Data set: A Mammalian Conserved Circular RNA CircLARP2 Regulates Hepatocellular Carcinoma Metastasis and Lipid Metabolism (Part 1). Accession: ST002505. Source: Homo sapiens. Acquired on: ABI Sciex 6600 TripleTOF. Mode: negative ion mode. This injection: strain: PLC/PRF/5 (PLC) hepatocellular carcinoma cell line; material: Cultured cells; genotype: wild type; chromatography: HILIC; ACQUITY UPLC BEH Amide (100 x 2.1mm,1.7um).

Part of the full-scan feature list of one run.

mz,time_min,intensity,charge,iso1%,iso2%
444.180,6.79,1.0e3,-,-,-
432.208,6.81,1.5e3,-,-,-
633.091,6.81,1.3e3,-,-,-
345.138,6.81,1.2e3,-,-,-
387.165,6.81,1.2e3,-,-,-
248.971,6.81,1.1e3,-,-,-
572.079,6.81,1.1e3,-,-,-
309.079,6.81,1.0e3,-,-,-
664.112,6.82,2.3e3,1,33,-
209.022,6.82,2.1e3,-,-,-
136.051,6.82,1.4e3,-,-,-
331.112,6.83,5.4e3,-,-,-
421.158,6.83,3.2e3,1,18,-
93.045,6.83,2.8e3,-,-,-
239.036,6.83,1.5e3,-,-,-
490.214,6.84,3.6e3,1,24,-
696.140,6.84,1.8e3,1,29,-
137.035,6.86,2.8e3,1,10,-
696.401,6.86,1.4e3,1,48,-
331.041,6.86,1.3e3,1,29,-
187.109,6.86,1.1e3,-,-,-
182.044,6.86,1.0e3,-,-,-
506.209,6.87,7.7e3,1,22,5
384.054,6.87,2.6e3,-,-,-
142.050,6.87,2.1e3,-,-,-
182.041,6.87,1.3e3,-,-,-
586.275,6.87,1.2e3,-,-,-
332.116,6.87,1.1e3,-,-,-
333.057,6.88,7.8e3,-,-,-
402.148,6.88,1.2e3,-,-,-
110.072,6.88,1.2e3,-,-,-
671.326,6.89,2.8e3,1,33,-
199.072,6.89,2.0e3,-,-,-
339.044,6.89,2.0e3,1,23,-
634.074,6.89,1.4e3,-,-,-
394.145,6.89,1.2e3,-,-,-
536.220,6.91,7.4e3,1,27,6
217.082,6.91,4.7e3,-,-,-
685.394,6.91,2.0e3,1,45,-
248.975,6.91,1.2e3,-,-,-
